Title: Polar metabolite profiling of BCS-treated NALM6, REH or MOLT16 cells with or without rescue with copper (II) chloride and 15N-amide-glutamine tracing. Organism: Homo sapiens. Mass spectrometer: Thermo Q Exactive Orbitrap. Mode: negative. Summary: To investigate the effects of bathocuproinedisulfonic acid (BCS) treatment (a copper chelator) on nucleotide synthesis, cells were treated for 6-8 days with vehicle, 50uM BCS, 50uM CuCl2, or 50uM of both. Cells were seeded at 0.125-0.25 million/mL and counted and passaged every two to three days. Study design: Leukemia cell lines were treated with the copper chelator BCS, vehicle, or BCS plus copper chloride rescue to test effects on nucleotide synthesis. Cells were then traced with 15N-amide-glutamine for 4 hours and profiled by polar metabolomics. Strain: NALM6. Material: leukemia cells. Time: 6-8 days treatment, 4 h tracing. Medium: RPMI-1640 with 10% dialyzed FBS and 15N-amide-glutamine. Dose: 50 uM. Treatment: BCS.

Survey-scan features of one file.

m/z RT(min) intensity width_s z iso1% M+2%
177.998 3.29 1.4e5 22 - - -
123.010 3.31 1.1e6 7 - - -
117.021 3.31 1.0e6 18 - - -
161.011 3.31 6.3e5 16 - - -
396.999 3.34 1.7e6 33 1 16 -
135.032 3.34 1.3e6 30 - - -
89.025 3.34 1.1e6 21 - - -
378.989 3.34 9.9e5 24 - - -
383.966 3.34 3.7e5 31 - - -
71.014 3.34 2.8e5 25 - - -
462.900 3.34 2.6e5 34 - - -
106.997 3.34 2.1e5 7 - - -
212.975 3.34 1.4e5 24 - - -
149.995 3.34 1.4e5 16 - - -
458.876 3.34 1.4e5 21 - - -
291.983 3.34 1.3e5 22 - - -
140.000 3.34 1.2e5 12 - - -
822.581 3.34 1.2e5 10 - - -
152.000 3.36 3.4e5 21 - - -
141.984 3.36 1.4e5 6 - - -
173.010 3.36 1.4e5 18 - - -
185.022 3.36 1.3e5 9 - - -
80.965 3.38 9.6e5 61 - - -
153.989 3.38 2.2e5 12 - - -
426.702 3.38 2.1e5 7 1 35 -
82.030 3.38 2.0e5 198 - - -
427.165 3.38 1.9e5 7 - - -
209.004 3.41 6.3e5 73 - - -
184.895 3.41 1.4e5 6 - - -
114.021 3.41 1.3e5 58 - - -
178.929 3.41 1.2e5 9 - - -
168.968 3.43 6.2e5 32 - - -
184.970 3.43 2.8e5 7 - - -
87.045 3.43 2.0e5 31 - - -
404.930 3.43 1.3e5 22 - - -
382.974 3.46 7.3e5 30 - - -
552.936 3.46 5.7e5 10 1 15 -
276.981 3.46 2.9e5 18 - - -
427.179 3.46 2.9e5 13 - - -
168.068 3.46 1.9e5 10 - - -
857.883 3.46 1.7e5 7 - - -
154.971 3.46 1.6e5 6 - - -
597.014 3.46 1.5e5 27 - - -
153.976 3.46 1.5e5 7 - - -
151.995 3.46 1.3e5 58 - - -
152.984 3.48 3.3e5 15 - - -
426.695 3.48 1.9e5 4 - - -
125.999 3.48 1.9e5 9 - - -
260.923 3.51 6.3e5 32 - - -
414.920 3.51 2.3e5 29 - - -
229.036 3.51 1.2e5 4 - - -
426.890 3.53 1.4e5 16 - - -
152.973 3.53 1.9e6 40 - - -
854.883 3.53 1.7e6 20 1 50 -
151.965 3.53 1.2e6 40 - - -
73.030 3.53 1.1e6 13 - - -
167.990 3.53 1.1e6 43 - - -
184.953 3.53 3.7e5 7 - - -
886.855 3.53 3.1e5 21 - - -
186.966 3.53 2.7e5 15 - - -
129.026 3.53 2.2e5 7 - - -
88.004 3.53 2.1e5 18 - - -
136.991 3.53 2.1e5 9 - - -
105.023 3.53 1.8e5 9 - - -
79.019 3.53 1.4e5 9 - - -
230.995 3.53 1.3e5 7 - - -
385.948 3.53 1.3e5 10 - - -
171.963 3.53 1.2e5 12 - - -
426.899 3.55 2.9e5 18 - - -
414.938 3.55 2.0e5 13 - - -
366.979 3.56 1.6e6 29 - - -
136.996 3.56 8.3e5 92 - - -
322.981 3.56 5.8e5 12 1 18 -
426.977 3.56 4.3e5 10 - - -
106.737 3.56 4.0e5 25 - - -
153.990 3.56 3.7e5 12 - - -
876.864 3.56 3.4e5 19 - - -
448.920 3.56 3.3e5 20 - - -
152.997 3.56 3.1e5 9 - - -
258.978 3.56 2.3e5 7 - - -
169.989 3.56 2.1e5 16 - - -
127.978 3.56 2.1e5 12 - - -
426.985 3.56 1.8e5 10 - - -
402.968 3.56 1.5e5 7 - - -
339.962 3.57 1.3e6 17 1 11 -
426.907 3.57 1.2e6 26 1 13 -
367.971 3.57 1.2e6 27 1 13 -
426.962 3.57 7.5e5 15 - - -
275.988 3.57 3.9e5 28 - - -
267.032 3.57 1.8e5 6 - - -
122.009 3.58 8.2e5 79 - - -
115.005 3.58 5.6e5 18 - - -
384.944 3.58 5.3e5 22 - - -
214.973 3.58 5.0e5 21 - - -
268.047 3.58 4.2e5 21 - - -
430.940 3.58 3.0e5 12 - - -
172.955 3.58 3.0e5 18 - - -
96.978 3.58 2.5e5 106 - - -
116.966 3.58 2.3e5 13 - - -
187.949 3.58 2.2e5 18 - - -
295.964 3.58 2.1e5 18 - - -
179.993 3.58 2.0e5 71 - - -
98.991 3.58 1.8e5 9 - - -
228.052 3.58 1.4e5 6 - - -
198.978 3.60 9.6e5 22 - - -
150.987 3.60 8.6e5 37 - - -
106.997 3.60 4.6e5 9 - - -
127.005 3.60 4.3e5 20 - - -
83.014 3.60 4.1e5 13 - - -
382.984 3.60 3.4e5 16 - - -
335.947 3.60 2.3e5 19 - - -
169.009 3.60 2.2e5 10 - - -
124.014 3.60 2.2e5 15 - - -
139.983 3.60 1.6e5 9 - - -
262.962 3.60 1.5e5 10 - - -
166.016 3.60 1.4e5 10 - - -
155.015 3.60 1.2e5 10 - - -
111.058 3.63 2.9e5 15 - - -
199.949 3.63 2.5e5 16 - - -
86.025 3.63 2.1e5 6 - - -
125.013 3.63 1.9e5 10 - - -
520.965 3.65 1.6e6 3 1 24 -
340.954 3.65 1.3e6 16 - - -
430.928 3.65 1.2e6 19 1 24 -
290.957 3.65 5.1e5 14 - - -
153.990 3.65 5.0e5 9 - - -
426.699 3.65 5.0e5 10 - - -
220.020 3.65 4.4e5 6 - - -
109.989 3.65 3.1e5 15 - - -
140.973 3.65 3.0e5 18 - - -
322.989 3.65 1.8e5 7 - - -
294.179 3.65 1.8e5 6 - - -
619.958 3.65 1.8e5 4 - - -
277.984 3.65 1.2e5 3 - - -
190.971 3.68 7.2e5 23 - - -
87.009 3.68 6.7e5 22 - - -
165.998 3.68 4.3e5 16 - - -
92.998 3.68 3.7e5 16 - - -
184.895 3.68 2.8e5 18 - - -
144.960 3.70 5.2e5 18 - - -
427.168 3.70 4.5e5 18 - - -
167.960 3.70 3.7e5 18 - - -
223.986 3.70 3.4e5 8 - - -
191.021 3.70 3.2e5 28 - - -
129.032 3.70 2.7e5 6 - - -
367.981 3.70 2.6e5 16 - - -
364.992 3.70 2.4e5 7 - - -
308.960 3.70 2.1e5 22 - - -
129.057 3.70 2.0e5 6 - - -
263.955 3.70 2.0e5 16 - - -
124.000 3.73 1.7e6 9 - - -
141.957 3.73 6.7e5 23 - - -
261.989 3.73 3.2e5 3 - - -
426.707 3.74 3.5e5 3 - - -
185.962 3.75 1.4e6 28 - - -
261.959 3.75 1.2e6 35 - - -
212.966 3.75 1.0e6 26 - - -
152.984 3.75 7.4e5 15 - - -
216.934 3.75 4.9e5 35 - - -
260.000 3.75 2.7e5 6 - - -
395.756 3.75 2.3e5 4 - - -
341.956 3.75 2.2e5 8 - - -
310.978 3.77 1.5e5 6 - - -
94.996 3.77 1.1e6 10 - - -
108.977 3.77 5.1e5 17 - - -
125.999 3.77 4.6e5 10 - - -
259.095 3.77 2.7e5 7 - - -
395.169 3.79 1.1e6 13 - - -
618.955 3.80 1.4e6 8 - - -
92.014 3.80 8.6e5 19 - - -
231.955 3.80 5.2e5 6 - - -
302.967 3.80 5.0e5 20 - - -
307.126 3.80 4.0e5 4 - - -
258.089 3.82 2.1e6 9 - - -
114.970 3.82 1.8e6 50 - - -
229.955 3.82 8.5e5 24 - - -
277.990 3.82 8.2e5 4 - - -
126.988 3.82 6.1e5 15 - - -
89.025 3.82 5.7e5 9 - - -
243.991 3.82 4.7e5 7 - - -
381.970 3.85 2.1e6 4 - - -
106.997 3.85 1.7e6 6 - - -
307.004 3.85 1.1e6 10 - - -
156.967 3.85 9.4e5 29 - - -
108.005 3.85 7.5e5 6 - - -
306.843 3.85 6.1e5 9 - - -
230.996 3.85 5.8e5 6 - - -
78.906 3.85 5.7e5 6 - - -
259.873 3.85 3.3e5 9 - - -
395.008 3.87 1.0e6 10 - - -
275.013 3.87 5.4e5 6 - - -
127.973 3.87 1.0e6 35 - - -
109.985 3.87 1.0e6 19 - - -
200.014 3.87 1.0e6 9 - - -
394.916 3.87 6.6e5 6 - - -
233.977 3.87 6.5e5 7 - - -
309.993 3.87 6.0e5 6 - - -
128.966 3.90 1.5e6 38 - - -
109.989 3.90 4.7e5 6 - - -
230.947 3.92 1.6e6 54 - - -
